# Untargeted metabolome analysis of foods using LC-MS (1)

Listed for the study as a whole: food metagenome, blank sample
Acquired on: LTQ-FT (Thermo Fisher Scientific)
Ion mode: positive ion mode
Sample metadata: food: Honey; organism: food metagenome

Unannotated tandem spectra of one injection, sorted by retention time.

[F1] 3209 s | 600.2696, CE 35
# weak [≤ 5 %]
291.2029,509.8443,582.3849
# medium [5–25 %]
420.3127
# strong [25–60 %]
436.3435
# very strong [> 60 %]
438.3651,454.2424

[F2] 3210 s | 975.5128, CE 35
# very strong [> 60 %]
470.6185,739.3809,935.1637

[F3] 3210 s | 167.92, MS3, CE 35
# medium [5–25 %]
137.8268
# strong [25–60 %]
110.0190
# very strong [> 60 %]
125.8985,149.7673

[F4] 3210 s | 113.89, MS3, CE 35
# weak [≤ 5 %]
82.9902
# very strong [> 60 %]
95.9753

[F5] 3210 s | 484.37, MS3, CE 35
# medium [5–25 %]
163.1345,210.7801,248.2528,305.3500
# strong [25–60 %]
291.1118,308.3346,466.5293,467.3626
# very strong [> 60 %]
220.1564,234.0365,322.4117

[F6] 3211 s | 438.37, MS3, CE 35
# medium [5–25 %]
218.2173,275.3268
# strong [25–60 %]
147.0325
# very strong [> 60 %]
204.2538,292.2972,421.1022

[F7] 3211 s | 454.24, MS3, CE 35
# weak [≤ 5 %]
234.3016,275.4546
# medium [5–25 %]
203.9061,235.3798,383.6219,436.3282
# strong [25–60 %]
163.0672,437.2869
# very strong [> 60 %]
220.0746,292.2192,308.3557

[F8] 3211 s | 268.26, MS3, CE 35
# medium [5–25 %]
252.1269
# very strong [> 60 %]
212.0813

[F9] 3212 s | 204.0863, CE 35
# weak [≤ 5 %]
96.8825,110.0194,144.8438
# medium [5–25 %]
95.8962,127.0053,137.9171,143.9848,150.0216,156.0641,186.0473
# strong [25–60 %]
125.9935
# very strong [> 60 %]
114.0167,167.9156

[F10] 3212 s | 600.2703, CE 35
# medium [5–25 %]
291.2042,420.4399
# strong [25–60 %]
436.3766,454.3530
# very strong [> 60 %]
438.3213

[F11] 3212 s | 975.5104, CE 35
# very strong [> 60 %]
391.0361,678.3693

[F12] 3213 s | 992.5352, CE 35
# medium [5–25 %]
976.0022
# very strong [> 60 %]
689.9779

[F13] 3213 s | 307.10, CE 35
# weak [≤ 5 %]
232.9201
# medium [5–25 %]
116.8771,137.0297,181.1928,189.7696,194.0695,206.7699,211.0057,217.1089,222.7534,228.9998,251.1889,256.9088,265.2447,269.1070,270.3119,271.1915,271.9859,278.2792,278.8849
# strong [25–60 %]
288.3079,298.2850
# very strong [> 60 %]
145.0197,289.1665

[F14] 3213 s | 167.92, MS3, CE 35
# medium [5–25 %]
77.3182,98.0571,99.0006,122.0100,124.0109,127.0744
# strong [25–60 %]
137.7489,149.9586
# very strong [> 60 %]
109.9162,125.9478

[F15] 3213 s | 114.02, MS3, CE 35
# very strong [> 60 %]
95.9169

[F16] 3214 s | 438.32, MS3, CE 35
# weak [≤ 5 %]
253.0347,274.0329,381.2637
# medium [5–25 %]
147.0416,198.0800,203.0763,218.2377,221.1270,275.2693,318.1193
# strong [25–60 %]
420.3864,421.4168
# very strong [> 60 %]
204.1433,292.3123

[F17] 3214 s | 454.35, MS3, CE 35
# weak [≤ 5 %]
154.9482,352.4191
# medium [5–25 %]
234.3627,236.7308,275.1213,290.3875
# strong [25–60 %]
204.2894,308.3582
# very strong [> 60 %]
220.1734,292.3512,437.1465

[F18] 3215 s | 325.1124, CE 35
# medium [5–25 %]
144.8702,162.9403,253.0168,259.0312,270.9908,307.1538
# strong [25–60 %]
269.2606
# very strong [> 60 %]
268.1479,288.8912

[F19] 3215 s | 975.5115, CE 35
# medium [5–25 %]
331.3474
# strong [25–60 %]
611.6931,927.5088,938.4067,957.8370
# very strong [> 60 %]
765.2339,922.4098

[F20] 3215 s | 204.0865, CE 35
# weak [≤ 5 %]
149.9691
# medium [5–25 %]
95.9450,125.9277,137.9308,144.0249,156.0124,186.0257
# strong [25–60 %]
113.9246
# very strong [> 60 %]
167.8976

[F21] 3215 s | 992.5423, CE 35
# medium [5–25 %]
756.1626
# strong [25–60 %]
641.5066
# very strong [> 60 %]
682.8948,975.5415

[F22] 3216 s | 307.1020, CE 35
# weak [≤ 5 %]
161.0288,178.8501,217.1060,278.9781
# medium [5–25 %]
118.9878,126.9796,152.8525,181.0875,183.0535,229.0649,234.8926,241.0924,243.0948,271.1162,288.3315,298.0217
# strong [25–60 %]
144.9581,261.1738
# very strong [> 60 %]
289.0529

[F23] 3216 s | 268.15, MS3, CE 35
# medium [5–25 %]
252.2551
# very strong [> 60 %]
212.2030

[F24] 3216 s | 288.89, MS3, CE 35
# strong [25–60 %]
179.0460,253.1193,261.0603
# very strong [> 60 %]
125.0549,205.2083,207.0420

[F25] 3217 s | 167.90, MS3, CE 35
# weak [≤ 5 %]
69.0306,95.9726,97.9870
# medium [5–25 %]
124.0620,127.0125,139.7812
# strong [25–60 %]
138.0480
# very strong [> 60 %]
109.9618,126.0164,149.9739

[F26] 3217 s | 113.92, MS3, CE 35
# very strong [> 60 %]
95.9262

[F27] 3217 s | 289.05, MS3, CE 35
# strong [25–60 %]
162.9232,226.8533
# very strong [> 60 %]
149.1606,253.2116,261.3003,271.1771

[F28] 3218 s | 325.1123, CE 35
# weak [≤ 5 %]
127.0481,217.1040,253.2570,265.2887
# medium [5–25 %]
162.8648,259.1125,270.9091
# strong [25–60 %]
268.1489,269.2389,307.0588
# very strong [> 60 %]
288.7995

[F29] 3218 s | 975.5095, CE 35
# very strong [> 60 %]
652.7370

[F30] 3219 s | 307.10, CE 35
# weak [≤ 5 %]
127.0204,263.1527
# medium [5–25 %]
193.0856,210.9658,229.1603,243.0579,253.1172,259.0328,261.0750,270.9990,279.2814,298.0747
# strong [25–60 %]
144.9938
# very strong [> 60 %]
289.0459
